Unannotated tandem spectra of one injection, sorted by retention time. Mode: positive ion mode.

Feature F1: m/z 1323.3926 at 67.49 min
131.1427 -> I=33
149.0445 -> I=84
163.0608 -> I=80
221.9090 -> I=37
223.0632 -> I=81
225.0412 -> I=68
237.0789 -> I=1000
238.0791 -> I=127
400.8781 -> I=36
535.5297 -> I=34
663.5500 -> I=37
664.7822 -> I=45
687.3907 -> I=48
707.4069 -> I=37
844.5433 -> I=34
1001.9271 -> I=35
1119.3329 -> I=45
1153.4573 -> I=39
1194.0826 -> I=43
1244.0178 -> I=71
1262.6179 -> I=43
1298.2913 -> I=110

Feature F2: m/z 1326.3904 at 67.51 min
171.1523 -> I=61
210.2694 -> I=53
228.8792 -> I=57
237.0789 -> I=1000
238.0806 -> I=302
239.0762 -> I=341
248.7686 -> I=57
310.3856 -> I=61
363.7264 -> I=58
369.0579 -> I=67
387.0810 -> I=53
392.0398 -> I=55
397.6892 -> I=64
416.2222 -> I=67
423.1118 -> I=62
427.6639 -> I=63
667.2990 -> I=68
802.2858 -> I=60
1155.7076 -> I=74
1237.9092 -> I=68
1298.0037 -> I=295
1304.5105 -> I=79

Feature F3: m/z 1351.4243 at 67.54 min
313.9572 -> I=112
355.0470 -> I=152
757.1985 -> I=37
826.4340 -> I=142
949.9573 -> I=119
977.3623 -> I=102
978.4911 -> I=249
1070.8519 -> I=165
1264.4834 -> I=142
1274.6212 -> I=516
1275.4597 -> I=1000
1293.3102 -> I=117
1335.2197 -> I=160

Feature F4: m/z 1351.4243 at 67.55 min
341.0952 -> I=101
460.3960 -> I=106
488.8601 -> I=80
578.2798 -> I=65
716.9869 -> I=57
797.9559 -> I=65
822.8445 -> I=120
911.1057 -> I=80
1052.3414 -> I=121
1061.7084 -> I=67
1072.1582 -> I=139
1098.4088 -> I=129
1169.2494 -> I=109
1209.1465 -> I=78
1228.9934 -> I=169
1273.7637 -> I=240
1274.5052 -> I=1000
1291.9031 -> I=179
1315.2654 -> I=60
1316.6163 -> I=93
1332.7875 -> I=76
1335.4071 -> I=103

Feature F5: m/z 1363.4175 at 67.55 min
563.0247 -> I=569
728.3178 -> I=926
741.6669 -> I=985
755.6075 -> I=496
1077.1316 -> I=1000

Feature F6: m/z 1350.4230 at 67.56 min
503.4223 -> I=36
541.6857 -> I=42
623.4393 -> I=54
681.3586 -> I=38
682.1884 -> I=72
722.2806 -> I=33
774.6875 -> I=48
797.9446 -> I=45
839.6693 -> I=65
865.0939 -> I=31
977.3687 -> I=147
1051.8887 -> I=46
1125.3958 -> I=46
1137.2466 -> I=44
1181.0458 -> I=37
1187.8167 -> I=48
1246.2574 -> I=40
1273.3894 -> I=1000
1290.0656 -> I=35
1304.1074 -> I=43
1331.4148 -> I=66
1332.2878 -> I=32

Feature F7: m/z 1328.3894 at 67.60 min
1055.3899 -> I=21
1056.3795 -> I=39
1057.4313 -> I=33
1277.6598 -> I=44
1278.5575 -> I=169
1279.4214 -> I=1000
1280.4984 -> I=15

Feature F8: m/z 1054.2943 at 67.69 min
149.0447 -> I=818
167.0552 -> I=198
221.0839 -> I=937
222.0844 -> I=176
225.0426 -> I=520
239.0944 -> I=425
281.0510 -> I=651
282.0511 -> I=207
285.0094 -> I=408
286.0098 -> I=117
299.0614 -> I=746
300.0618 -> I=275
341.0175 -> I=376
342.0187 -> I=173
344.9758 -> I=161
355.0694 -> I=1000
356.0704 -> I=489
359.0280 -> I=575
360.0285 -> I=257
400.9845 -> I=140
415.0360 -> I=275
416.0374 -> I=167

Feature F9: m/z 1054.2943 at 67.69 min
147.0654 -> I=101
149.0448 -> I=1000
167.0551 -> I=170
209.0101 -> I=82
221.0839 -> I=878
225.0427 -> I=784
239.0944 -> I=381
266.9987 -> I=164
268.9760 -> I=64
281.0509 -> I=758
283.0300 -> I=75
285.0094 -> I=744
299.0616 -> I=933
324.9864 -> I=112
326.9642 -> I=77
341.0175 -> I=472
344.9761 -> I=350
355.0693 -> I=533
359.0282 -> I=667
400.9840 -> I=210
415.0367 -> I=139
418.9976 -> I=105

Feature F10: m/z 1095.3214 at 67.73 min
533.4485 -> I=434
559.5407 -> I=471
604.4526 -> I=328
613.3978 -> I=277
699.6389 -> I=486
751.5096 -> I=335
769.7533 -> I=391
807.8138 -> I=419
822.9835 -> I=472
900.9189 -> I=383
917.5278 -> I=304
921.0568 -> I=350
921.9141 -> I=255
971.8378 -> I=481
1036.1255 -> I=710
1037.1520 -> I=421
1039.5222 -> I=286
1047.1660 -> I=395
1051.4060 -> I=440
1057.0541 -> I=1000
1077.0885 -> I=548
1078.1429 -> I=445

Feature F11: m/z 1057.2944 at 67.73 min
149.0448 -> I=1000
221.0843 -> I=987
222.0846 -> I=328
223.0811 -> I=271
225.0430 -> I=690
239.0949 -> I=524
281.0513 -> I=732
282.0515 -> I=338
283.0486 -> I=242
285.0096 -> I=459
299.0616 -> I=835
300.0621 -> I=454
301.0591 -> I=281
341.0181 -> I=331
342.0182 -> I=280
355.0698 -> I=945
356.0706 -> I=768
357.0681 -> I=603
359.0286 -> I=576
360.0292 -> I=345
361.0256 -> I=282
415.0375 -> I=209

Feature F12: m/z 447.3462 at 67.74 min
85.0874 -> I=163
99.0738 -> I=124
141.0294 -> I=693
148.9442 -> I=55
289.0394 -> I=1000
307.1535 -> I=266
431.1050 -> I=78
447.3438 -> I=12

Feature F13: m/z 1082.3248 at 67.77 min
356.2606 -> I=161
476.5250 -> I=113
506.5334 -> I=1000
507.5449 -> I=202
598.9794 -> I=178
719.6908 -> I=238
747.7733 -> I=151
754.9058 -> I=131
795.2697 -> I=172
800.2810 -> I=145
831.7449 -> I=124
837.6053 -> I=289
906.5513 -> I=212
911.2321 -> I=339
919.8822 -> I=206
940.1390 -> I=266
942.0590 -> I=179
997.7531 -> I=355
998.9287 -> I=148
1022.3611 -> I=207
1023.6349 -> I=657
1066.3354 -> I=139

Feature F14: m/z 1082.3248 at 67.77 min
267.0392 -> I=248
281.1143 -> I=656
355.1147 -> I=817
429.1565 -> I=249
503.0876 -> I=494
569.4756 -> I=211
739.6929 -> I=322
782.7899 -> I=338
784.7188 -> I=273
789.9056 -> I=248
951.0935 -> I=220
969.1832 -> I=327
980.0494 -> I=227
1019.9269 -> I=240
1020.9252 -> I=242
1022.9080 -> I=615
1023.9630 -> I=382
1035.7100 -> I=240
1037.1724 -> I=278
1046.8588 -> I=258
1063.9956 -> I=1000
1065.0405 -> I=282

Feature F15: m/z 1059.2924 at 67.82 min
281.0428 -> I=482
282.0151 -> I=421
283.0556 -> I=500
284.0840 -> I=252
342.0484 -> I=189
343.0802 -> I=197
355.0696 -> I=686
356.1036 -> I=734
357.0671 -> I=1000
358.0737 -> I=629
359.1044 -> I=219
429.1469 -> I=238
430.1098 -> I=365
431.0835 -> I=475
432.0901 -> I=295
433.1133 -> I=198
504.1093 -> I=307
505.1276 -> I=459
506.1092 -> I=471
507.1446 -> I=276
1042.4258 -> I=185
1059.2972 -> I=650

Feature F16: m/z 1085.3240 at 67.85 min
237.0329 -> I=100
248.0326 -> I=72
325.0859 -> I=113
327.9346 -> I=132
341.1601 -> I=149
355.1321 -> I=168
399.7290 -> I=105
429.1810 -> I=49
473.2745 -> I=384
504.1504 -> I=95
547.1787 -> I=182
696.2273 -> I=179
786.9281 -> I=149
837.3969 -> I=147
879.7106 -> I=395
896.1235 -> I=120
1023.0620 -> I=271
1025.2161 -> I=351
1050.3030 -> I=174
1054.1558 -> I=78
1066.9626 -> I=352
1067.8503 -> I=1000

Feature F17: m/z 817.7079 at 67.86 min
184.0466 -> I=1000
185.0405 -> I=129
186.0257 -> I=35
518.5214 -> I=23
520.6033 -> I=24
522.6577 -> I=13
544.5852 -> I=15
546.5985 -> I=10
548.6073 -> I=11
572.6598 -> I=15
573.5934 -> I=10
574.5630 -> I=12
575.6604 -> I=40
576.5447 -> I=72
577.5903 -> I=10
578.6383 -> I=12
601.5861 -> I=21
602.6011 -> I=57
782.8243 -> I=18
798.7802 -> I=75
799.7810 -> I=174
800.7747 -> I=105

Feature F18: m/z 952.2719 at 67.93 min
261.1036 -> I=315
287.1686 -> I=445
289.2086 -> I=399
367.1357 -> I=208
441.4502 -> I=648
579.7871 -> I=314
596.4965 -> I=706
597.5508 -> I=469
621.7144 -> I=328
622.5065 -> I=531
623.5975 -> I=611
626.7808 -> I=865
641.4326 -> I=578
651.8094 -> I=293
663.4873 -> I=201
674.6616 -> I=278
696.5627 -> I=179
842.8119 -> I=241
868.6802 -> I=513
923.7811 -> I=846
933.8975 -> I=1000
934.9860 -> I=821

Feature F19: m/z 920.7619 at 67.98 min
312.1877 -> I=23
337.3021 -> I=28
573.5362 -> I=118
574.5459 -> I=342
575.5336 -> I=313
597.5952 -> I=42
598.5410 -> I=135
599.5194 -> I=230
600.5602 -> I=220
601.5711 -> I=233
619.6315 -> I=36
621.5341 -> I=54
622.5427 -> I=100
623.5441 -> I=142
624.5604 -> I=63
625.5375 -> I=63
648.5049 -> I=49
649.5376 -> I=64
885.8954 -> I=73
902.9512 -> I=44
903.7904 -> I=1000
904.8291 -> I=23

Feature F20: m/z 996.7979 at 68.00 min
311.1925 -> I=30
312.1573 -> I=36
337.2974 -> I=32
338.3503 -> I=54
623.5813 -> I=28
647.5505 -> I=90
648.5543 -> I=176
649.5581 -> I=411
650.5590 -> I=750
651.5563 -> I=844
652.5703 -> I=59
653.6016 -> I=51
674.5415 -> I=81
675.6307 -> I=81
677.5898 -> I=47
697.6136 -> I=35
698.5652 -> I=109
699.6338 -> I=149
961.9089 -> I=41
978.0027 -> I=31
979.1587 -> I=111
979.8478 -> I=1000

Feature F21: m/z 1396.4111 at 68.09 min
341.1018 -> I=43
779.7953 -> I=32
835.5884 -> I=63
1125.4557 -> I=146
1347.2565 -> I=1000
1378.5432 -> I=118

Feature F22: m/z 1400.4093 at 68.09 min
296.8369 -> I=29
789.8442 -> I=24
981.4641 -> I=38
1052.3518 -> I=110
1099.9160 -> I=59
1128.2347 -> I=136
1201.4038 -> I=41
1351.2845 -> I=1000
1351.8975 -> I=48
1357.2914 -> I=37

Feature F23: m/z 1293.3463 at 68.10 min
281.1165 -> I=367
311.2398 -> I=661
312.9071 -> I=200
371.0685 -> I=401
385.2334 -> I=460
429.2009 -> I=402
431.3962 -> I=219
459.2723 -> I=363
533.1962 -> I=328
535.2407 -> I=438
608.4160 -> I=540
609.2362 -> I=237
725.7747 -> I=217
905.3663 -> I=1000
977.5736 -> I=218
979.5216 -> I=454
1041.1700 -> I=285
1220.3536 -> I=278
1233.1782 -> I=292
1234.2474 -> I=272
1261.9840 -> I=497
1285.6638 -> I=234

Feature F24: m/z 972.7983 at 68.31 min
337.3333 -> I=45
338.3201 -> I=45
599.6337 -> I=24
623.6163 -> I=73
624.6766 -> I=112
625.6796 -> I=110
626.6145 -> I=133
627.6844 -> I=91
645.5173 -> I=59
648.6868 -> I=26
649.6067 -> I=145
650.5615 -> I=365
651.5786 -> I=434
652.6525 -> I=83
653.6796 -> I=75
673.6475 -> I=33
674.6265 -> I=99
675.6241 -> I=106
717.6266 -> I=24
885.7786 -> I=23
937.8727 -> I=78
955.8154 -> I=1000

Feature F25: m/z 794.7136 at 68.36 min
493.5092 -> I=161
494.5157 -> I=230
495.5213 -> I=526
496.4998 -> I=1000
497.5023 -> I=859
519.5085 -> I=186
520.5120 -> I=662
521.5168 -> I=784
522.5342 -> I=219
523.5383 -> I=238
547.5786 -> I=191
548.5479 -> I=770
549.5356 -> I=948
550.6100 -> I=107
551.5477 -> I=111
575.5942 -> I=123
576.5806 -> I=509
577.5682 -> I=843
604.6174 -> I=136
605.6017 -> I=262
653.6434 -> I=137
777.7550 -> I=339

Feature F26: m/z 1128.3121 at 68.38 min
149.0447 -> I=791
167.0549 -> I=173
221.0838 -> I=1000
222.0842 -> I=202
225.0425 -> I=793
226.0422 -> I=124
239.0942 -> I=418
281.0508 -> I=594
282.0510 -> I=190
285.0092 -> I=408
286.0094 -> I=123
299.0615 -> I=661
300.0610 -> I=204
341.0177 -> I=506
342.0186 -> I=181
344.9749 -> I=160
355.0691 -> I=844
356.0699 -> I=411
359.0280 -> I=740
360.0285 -> I=320
415.0366 -> I=214
429.0882 -> I=147

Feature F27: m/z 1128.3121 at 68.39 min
147.0654 -> I=54
149.0447 -> I=667
167.0552 -> I=132
207.0315 -> I=62
221.0839 -> I=876
225.0425 -> I=581
239.0944 -> I=384
266.9981 -> I=74
281.0509 -> I=598
285.0093 -> I=377
295.1027 -> I=51
299.0615 -> I=711
326.9648 -> I=46
341.0175 -> I=492
344.9757 -> I=131
355.0692 -> I=1000
359.0280 -> I=741
400.9842 -> I=147
415.0362 -> I=245
418.9951 -> I=81
429.0874 -> I=219
475.0027 -> I=49

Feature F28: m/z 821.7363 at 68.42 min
520.5931 -> I=132
521.6053 -> I=337
522.5004 -> I=453
523.4932 -> I=514
524.4956 -> I=312
546.4868 -> I=77
547.4842 -> I=172
548.4995 -> I=341
549.5157 -> I=558
550.4961 -> I=427
551.5765 -> I=59
574.5065 -> I=213
575.5435 -> I=490
576.5178 -> I=522
577.5260 -> I=148
578.6239 -> I=125
602.5560 -> I=117
603.5536 -> I=264
604.5884 -> I=349
786.8207 -> I=157
803.8319 -> I=176
804.7482 -> I=1000

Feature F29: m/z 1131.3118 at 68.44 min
149.0447 -> I=1000
221.0841 -> I=881
222.0844 -> I=220
225.0427 -> I=735
226.0414 -> I=205
239.0945 -> I=363
281.0512 -> I=521
282.0510 -> I=201
285.0090 -> I=382
286.0104 -> I=162
299.0615 -> I=675
300.0617 -> I=231
301.0584 -> I=164
341.0178 -> I=414
342.0182 -> I=277
343.0147 -> I=174
355.0693 -> I=842
356.0704 -> I=422
357.0669 -> I=309
359.0276 -> I=583
360.0281 -> I=310
361.0248 -> I=270

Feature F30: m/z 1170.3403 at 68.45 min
397.3012 -> I=122
483.4093 -> I=142
513.4368 -> I=280
577.4350 -> I=174
587.5195 -> I=332
608.5936 -> I=162
616.0292 -> I=136
684.8886 -> I=463
733.7772 -> I=273
753.9829 -> I=283
806.8447 -> I=129
948.2428 -> I=332
1021.7115 -> I=170
1045.9735 -> I=190
1052.1649 -> I=178
1090.1417 -> I=438
1097.6487 -> I=178
1125.3456 -> I=261
1134.7509 -> I=339
1138.3779 -> I=147
1152.0577 -> I=993
1153.1608 -> I=1000

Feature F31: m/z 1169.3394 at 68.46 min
409.2608 -> I=254
435.5190 -> I=231
458.2274 -> I=225
527.1130 -> I=257
541.4020 -> I=166
613.7076 -> I=338
784.3545 -> I=238
807.4553 -> I=169
823.9637 -> I=491
868.8143 -> I=363
1016.2123 -> I=423
1034.2142 -> I=347
1044.1246 -> I=173
1055.2621 -> I=376
1057.8136 -> I=334
1079.6979 -> I=256
1088.1326 -> I=318
1090.6560 -> I=213
1109.6924 -> I=459
1110.9978 -> I=159
1151.1035 -> I=1000
1152.1560 -> I=673

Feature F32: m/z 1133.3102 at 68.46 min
149.0448 -> I=1000
221.0839 -> I=960
222.0839 -> I=407
223.0803 -> I=451
225.0427 -> I=704
227.0386 -> I=313
239.0946 -> I=422
281.0508 -> I=560
283.0484 -> I=340
285.0095 -> I=339
299.0613 -> I=574
300.0616 -> I=390
301.0584 -> I=409
341.0175 -> I=304
343.0154 -> I=280
355.0693 -> I=653
356.0700 -> I=656
357.0672 -> I=765
358.0668 -> I=316
359.0293 -> I=435
360.0284 -> I=395
361.0262 -> I=551

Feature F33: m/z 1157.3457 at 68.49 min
281.2269 -> I=599
429.1078 -> I=522
503.2139 -> I=69
504.0734 -> I=139
507.4116 -> I=364
603.7040 -> I=81
641.0026 -> I=186
810.0605 -> I=130
837.7806 -> I=467
923.1018 -> I=121
957.6560 -> I=236
965.9836 -> I=172
970.0063 -> I=170
1006.1057 -> I=40
1040.3289 -> I=179
1095.6589 -> I=399
1100.0240 -> I=174
1112.4462 -> I=507
1113.3132 -> I=75
1122.7565 -> I=184
1140.2946 -> I=1000
1146.7489 -> I=110

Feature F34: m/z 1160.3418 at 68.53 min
340.9888 -> I=481
355.2570 -> I=177
429.3799 -> I=217
430.9444 -> I=322
503.1085 -> I=343
506.4580 -> I=1000
508.5817 -> I=246
509.4215 -> I=206
534.4354 -> I=323
573.5151 -> I=218
837.8645 -> I=178
853.8970 -> I=343
890.5044 -> I=185
926.0355 -> I=140
969.8643 -> I=272
1061.4678 -> I=246
1097.4847 -> I=196
1099.3746 -> I=151
1100.2327 -> I=544
1129.8733 -> I=221
1130.6371 -> I=248
1142.3536 -> I=249

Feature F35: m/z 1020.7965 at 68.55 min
269.2527 -> I=31
287.2208 -> I=24
293.2913 -> I=24
311.2596 -> I=38
385.3016 -> I=41
387.3278 -> I=27
389.4107 -> I=118
391.4216 -> I=15
647.6230 -> I=17
671.5992 -> I=159
673.6052 -> I=77
675.6246 -> I=1000
676.4127 -> I=19
677.5334 -> I=65
695.6501 -> I=17
697.5785 -> I=43
699.6079 -> I=843
700.4557 -> I=15
701.5851 -> I=46
985.8295 -> I=51
1003.8815 -> I=699
1004.8212 -> I=28

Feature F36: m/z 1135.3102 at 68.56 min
281.0071 -> I=237
282.0012 -> I=245
282.9989 -> I=323
342.0031 -> I=191
343.0281 -> I=329
344.0049 -> I=213
344.9750 -> I=213
355.0410 -> I=378
356.0268 -> I=517
357.0739 -> I=795
358.0280 -> I=533
359.0431 -> I=401
360.0396 -> I=223
429.0934 -> I=295
430.0880 -> I=458
431.1635 -> I=1000
432.0856 -> I=828
433.0867 -> I=632
434.1052 -> I=343
506.1599 -> I=220
507.1844 -> I=231
1118.1058 -> I=295

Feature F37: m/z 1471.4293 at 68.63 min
429.1423 -> I=57
599.5869 -> I=201
873.4100 -> I=87
979.3408 -> I=19
1081.4755 -> I=48
1125.6827 -> I=101
1127.3911 -> I=91
1423.3971 -> I=1000

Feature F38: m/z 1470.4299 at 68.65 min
355.1967 -> I=21
563.2071 -> I=90
711.6487 -> I=33
800.6448 -> I=44
897.6643 -> I=32
1077.1006 -> I=13
1124.3208 -> I=21
1199.3485 -> I=159
1420.4834 -> I=111
1421.4504 -> I=1000

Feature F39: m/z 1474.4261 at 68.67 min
599.5768 -> I=157
874.6643 -> I=125
875.7268 -> I=427
901.5243 -> I=168
977.4915 -> I=28
1054.4707 -> I=34
1423.7231 -> I=92
1424.3545 -> I=108
1425.4742 -> I=1000
1426.4783 -> I=27

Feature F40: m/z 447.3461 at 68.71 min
85.1119 -> I=159
99.0505 -> I=161
141.0738 -> I=733
149.0737 -> I=48
289.0631 -> I=1000
307.1688 -> I=294
431.1954 -> I=96

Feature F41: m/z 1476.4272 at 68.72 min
834.2690 -> I=97
857.4518 -> I=227
874.4303 -> I=73
875.5968 -> I=631
876.5238 -> I=336
877.6069 -> I=332
925.6924 -> I=177
1048.5066 -> I=213
1129.4030 -> I=167
1205.4208 -> I=919
1388.6519 -> I=267
1414.1287 -> I=103
1417.2598 -> I=360
1426.8901 -> I=457
1427.5188 -> I=1000
1432.4536 -> I=377

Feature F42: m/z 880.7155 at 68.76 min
339.3196 -> I=65
523.5173 -> I=89
525.5953 -> I=121
526.5483 -> I=73
543.5600 -> I=80
544.5587 -> I=61
597.5900 -> I=586
598.5924 -> I=521
599.5771 -> I=1000
600.5720 -> I=952
601.5889 -> I=93
602.5825 -> I=65
615.6022 -> I=62
616.6072 -> I=61
754.7003 -> I=76
767.7034 -> I=97
768.7065 -> I=126
781.7749 -> I=94
782.7318 -> I=118
796.7797 -> I=113
861.8324 -> I=423
862.8239 -> I=558

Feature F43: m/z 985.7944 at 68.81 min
612.7213 -> I=33
635.7316 -> I=55
637.7061 -> I=64
638.6273 -> I=114
639.6449 -> I=103
651.7397 -> I=185
652.6252 -> I=409
663.6846 -> I=52
664.6390 -> I=179
685.5903 -> I=88
686.6004 -> I=98
688.8636 -> I=78
823.8291 -> I=41
839.7523 -> I=78
925.8452 -> I=147
927.9507 -> I=53
950.9172 -> I=135
953.9375 -> I=433
967.0140 -> I=43
968.0424 -> I=283
968.9008 -> I=1000
985.7850 -> I=680

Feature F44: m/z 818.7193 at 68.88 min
184.0252 -> I=806
185.0222 -> I=150
261.2318 -> I=114
313.2849 -> I=66
495.5923 -> I=68
517.4678 -> I=83
519.4918 -> I=312
521.4916 -> I=362
523.5450 -> I=899
545.5219 -> I=819
547.5323 -> I=298
549.5567 -> I=584
551.6201 -> I=208
573.5575 -> I=542
575.5526 -> I=573
577.5958 -> I=1000
601.6055 -> I=80
603.6241 -> I=364
783.7623 -> I=266
799.7721 -> I=112
800.8713 -> I=146
801.7788 -> I=784

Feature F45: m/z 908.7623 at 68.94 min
281.2244 -> I=28
299.2807 -> I=41
313.3096 -> I=29
337.2961 -> I=32
561.5759 -> I=49
575.5804 -> I=561
576.3335 -> I=23
577.6342 -> I=29
587.5989 -> I=357
589.5865 -> I=90
601.5952 -> I=23
609.6267 -> I=60
611.5895 -> I=238
613.6776 -> I=25
623.5927 -> I=89
635.5846 -> I=225
637.5597 -> I=49
649.7081 -> I=33
863.7942 -> I=25
873.8026 -> I=64
891.8336 -> I=1000
892.9152 -> I=19

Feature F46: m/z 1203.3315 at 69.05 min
149.0447 -> I=942
167.0552 -> I=186
221.0838 -> I=1000
222.0843 -> I=199
225.0426 -> I=803
239.0945 -> I=521
281.0509 -> I=792
282.0511 -> I=214
285.0093 -> I=394
299.0613 -> I=965
300.0616 -> I=243
341.0176 -> I=605
342.0180 -> I=227
344.9763 -> I=181
355.0695 -> I=880
356.0700 -> I=330
359.0279 -> I=862
360.0278 -> I=332
400.9838 -> I=143
415.0366 -> I=307
416.0352 -> I=168
429.0882 -> I=186

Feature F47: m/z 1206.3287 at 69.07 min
281.0819 -> I=573
282.0213 -> I=244
283.0602 -> I=265
341.0285 -> I=460
342.0844 -> I=328
343.0484 -> I=493
355.0462 -> I=812
356.0763 -> I=450
357.1570 -> I=715
358.1398 -> I=177
429.0819 -> I=698
430.1053 -> I=700
431.1232 -> I=1000
432.1573 -> I=354
433.1448 -> I=193
503.2285 -> I=258
504.1829 -> I=379
505.1768 -> I=620
506.2281 -> I=245
1172.6819 -> I=238
1173.3837 -> I=203
1189.3042 -> I=270

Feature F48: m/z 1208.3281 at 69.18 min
281.1462 -> I=440
283.1459 -> I=525
284.0303 -> I=179
342.1579 -> I=157
343.0597 -> I=381
344.1035 -> I=371
355.0590 -> I=448
356.2076 -> I=380
357.1369 -> I=608
358.2725 -> I=223
359.1974 -> I=172
429.1958 -> I=542
430.1778 -> I=399
431.1677 -> I=1000
432.2395 -> I=622
433.1707 -> I=293
504.2949 -> I=193
505.2654 -> I=440
506.1456 -> I=463
507.2104 -> I=367
1175.4005 -> I=450
1191.3945 -> I=229

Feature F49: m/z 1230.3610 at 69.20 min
354.9735 -> I=294
429.0797 -> I=478
436.4255 -> I=754
587.8276 -> I=490
599.7215 -> I=306
625.5524 -> I=358
634.5359 -> I=331
647.3741 -> I=277
693.5762 -> I=386
845.9158 -> I=396
926.2904 -> I=602
1038.1261 -> I=537
1067.7911 -> I=622
1072.2655 -> I=206
1108.1855 -> I=255
1128.0056 -> I=512
1167.3318 -> I=425
1170.1406 -> I=376
1170.9049 -> I=415
1185.2919 -> I=252
1212.0643 -> I=1000
1213.0627 -> I=295

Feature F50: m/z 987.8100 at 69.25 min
573.5088 -> I=65
613.6617 -> I=75
640.6105 -> I=101
641.6281 -> I=303
642.6814 -> I=218
654.5692 -> I=76
672.6631 -> I=97
673.7363 -> I=64
700.7076 -> I=72
825.8661 -> I=95
832.6768 -> I=92
902.8599 -> I=88
907.0758 -> I=93
924.1216 -> I=66
925.9894 -> I=110
927.9602 -> I=154
943.1195 -> I=96
952.4850 -> I=75
953.1653 -> I=94
970.0043 -> I=326
970.9189 -> I=1000
971.8734 -> I=90

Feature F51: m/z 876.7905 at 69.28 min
128.8362 -> I=125
135.1166 -> I=135
184.0727 -> I=1000
311.0531 -> I=125
323.2719 -> I=109
352.3831 -> I=102
390.2995 -> I=113
405.1271 -> I=106
442.9241 -> I=120
474.0385 -> I=106
572.4686 -> I=184
575.4747 -> I=178
586.1168 -> I=123
597.4755 -> I=131
598.4919 -> I=131
602.9122 -> I=137
603.5383 -> I=146
604.5211 -> I=204
605.5196 -> I=146
619.4670 -> I=151
620.4737 -> I=233
622.4791 -> I=234

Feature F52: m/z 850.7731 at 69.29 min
548.6428 -> I=122
549.5243 -> I=305
550.5618 -> I=519
551.5951 -> I=738
552.5742 -> I=401
553.5816 -> I=267
569.5483 -> I=165
571.5737 -> I=164
574.5747 -> I=125
575.6031 -> I=360
576.5456 -> I=562
577.5986 -> I=874
578.5867 -> I=669
579.6005 -> I=362
595.5913 -> I=146
597.6206 -> I=313
603.6110 -> I=238
604.5846 -> I=403
605.6935 -> I=299
623.6274 -> I=157
815.7921 -> I=128
833.8379 -> I=1000

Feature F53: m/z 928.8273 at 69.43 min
597.6609 -> I=13
598.6251 -> I=19
601.7592 -> I=5
602.5824 -> I=7
623.6206 -> I=55
624.5815 -> I=107
625.6082 -> I=8
626.6172 -> I=13
645.5605 -> I=45
646.5560 -> I=117
647.5779 -> I=43
648.5684 -> I=92
650.6835 -> I=10
671.5554 -> I=15
672.6273 -> I=38
894.0131 -> I=5
911.0239 -> I=12
912.0265 -> I=10
928.8201 -> I=1000

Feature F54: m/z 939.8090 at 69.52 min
571.6932 -> I=40
592.5125 -> I=42
601.9019 -> I=43
602.5110 -> I=40
605.6711 -> I=53
611.5281 -> I=73
617.7324 -> I=52
618.5366 -> I=37
619.6340 -> I=53
635.6217 -> I=79
641.6472 -> I=43
657.6024 -> I=41
659.6671 -> I=47
666.6119 -> I=47
669.7074 -> I=72
879.9246 -> I=59
893.7223 -> I=36
904.1744 -> I=35
904.8502 -> I=50
921.9435 -> I=241
922.9185 -> I=276
939.8020 -> I=1000

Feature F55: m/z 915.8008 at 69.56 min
598.8534 -> I=26
599.7346 -> I=71
600.6652 -> I=110
601.5996 -> I=126
602.6093 -> I=228
603.5192 -> I=23
604.6737 -> I=28
614.5087 -> I=23
615.5251 -> I=210
616.4926 -> I=433
617.5601 -> I=288
618.5916 -> I=445
647.3597 -> I=22
772.7314 -> I=35
855.7632 -> I=71
862.8492 -> I=32
879.7644 -> I=25
880.7928 -> I=431
896.9944 -> I=25
898.1307 -> I=193
898.7941 -> I=1000
899.6726 -> I=37

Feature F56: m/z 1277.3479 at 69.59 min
267.0453 -> I=123
281.1201 -> I=415
282.0768 -> I=86
283.0178 -> I=108
325.0946 -> I=119
326.9725 -> I=177
341.0562 -> I=379
342.0262 -> I=123
343.1290 -> I=103
355.0840 -> I=1000
356.1137 -> I=414
357.1703 -> I=241
417.1454 -> I=97
429.1727 -> I=890
430.0656 -> I=428
431.1068 -> I=379
503.1783 -> I=560
504.1632 -> I=344
505.0984 -> I=210
1244.5094 -> I=91
1245.4269 -> I=79
1261.5144 -> I=113

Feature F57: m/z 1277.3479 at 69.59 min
266.8980 -> I=79
280.9796 -> I=388
282.1130 -> I=129
324.9795 -> I=69
326.0435 -> I=34
326.9953 -> I=67
340.9818 -> I=301
341.9976 -> I=117
355.0128 -> I=1000
356.0244 -> I=312
415.1216 -> I=86
429.0220 -> I=723
430.0543 -> I=389
503.0690 -> I=412
504.1208 -> I=323
577.1674 -> I=53
578.1905 -> I=40
1022.2905 -> I=37
1243.4806 -> I=39
1244.3402 -> I=91
1259.1488 -> I=34
1260.2793 -> I=57

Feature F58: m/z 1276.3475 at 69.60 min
264.9480 -> I=29
266.9782 -> I=87
281.0056 -> I=385
295.0255 -> I=39
324.9536 -> I=128
326.9606 -> I=78
341.0028 -> I=344
355.0506 -> I=961
369.0846 -> I=47
371.1315 -> I=14
415.0341 -> I=96
428.0735 -> I=16
429.0631 -> I=1000
430.0047 -> I=19
503.1096 -> I=631
577.1859 -> I=84
651.2779 -> I=24
799.2297 -> I=15
1021.5039 -> I=21
1242.4504 -> I=37
1243.3477 -> I=97
1259.1569 -> I=82

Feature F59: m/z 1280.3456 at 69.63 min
267.1013 -> I=314
281.0529 -> I=465
281.9836 -> I=273
283.0567 -> I=195
340.9934 -> I=234
342.1750 -> I=356
343.1054 -> I=373
355.0707 -> I=1000
356.0605 -> I=904
357.1754 -> I=874
359.1481 -> I=215
429.2200 -> I=774
430.1715 -> I=619
431.1359 -> I=910
432.2242 -> I=279
433.1582 -> I=195
503.1483 -> I=491
504.1120 -> I=602
505.2143 -> I=635
506.2659 -> I=198
1247.2965 -> I=344
1263.2339 -> I=305

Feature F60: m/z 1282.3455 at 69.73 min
281.0833 -> I=333
283.0312 -> I=403
341.0860 -> I=187
342.1587 -> I=155
343.1053 -> I=155
355.1804 -> I=478
356.1744 -> I=651
357.0640 -> I=1000
358.1650 -> I=290
429.1420 -> I=210
430.2012 -> I=668
431.1700 -> I=710
432.1317 -> I=908
433.2643 -> I=256
503.2453 -> I=236
504.1877 -> I=152
505.1763 -> I=441
506.1464 -> I=438
1248.5327 -> I=189
1249.3507 -> I=279
1264.8434 -> I=173
1265.4478 -> I=181

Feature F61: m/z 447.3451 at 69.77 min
85.0918 -> I=147
99.0763 -> I=186
141.0636 -> I=647
148.9701 -> I=50
289.0527 -> I=1000
307.1302 -> I=304
429.3791 -> I=10
431.0594 -> I=88

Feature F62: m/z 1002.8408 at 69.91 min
628.6757 -> I=28
629.7286 -> I=29
651.6321 -> I=60
652.6193 -> I=112
653.6906 -> I=119
654.6001 -> I=111
655.6696 -> I=117
656.7347 -> I=55
657.6597 -> I=51
679.6478 -> I=35
680.6226 -> I=113
681.6041 -> I=121
682.6199 -> I=27
701.7091 -> I=25
702.6589 -> I=71
703.6920 -> I=100
704.6708 -> I=32
705.6702 -> I=29
967.9694 -> I=65
985.0702 -> I=29
985.9026 -> I=1000
986.8165 -> I=24

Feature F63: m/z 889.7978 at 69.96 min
339.3121 -> I=37
533.4902 -> I=44
551.5502 -> I=82
553.5367 -> I=58
569.5503 -> I=53
571.6089 -> I=37
577.5081 -> I=88
587.5952 -> I=50
588.6166 -> I=201
589.5819 -> I=317
590.5732 -> I=395
591.5898 -> I=247
592.5855 -> I=243
600.5544 -> I=45
601.5701 -> I=127
602.5792 -> I=213
603.5792 -> I=268
604.5889 -> I=243
617.5776 -> I=37
854.8420 -> I=91
871.8975 -> I=104
872.8374 -> I=1000

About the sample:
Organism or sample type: Mus musculus
Instrument: LTQ Orbitrap Velos Pro
Sample: material: lung; time: 7 days; method: lipidomics LC-MS/MS positive mode, LTQ Orbitrap Velos Pro
Title: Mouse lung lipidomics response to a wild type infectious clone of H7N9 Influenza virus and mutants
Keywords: omics, lipidomics, H7N9
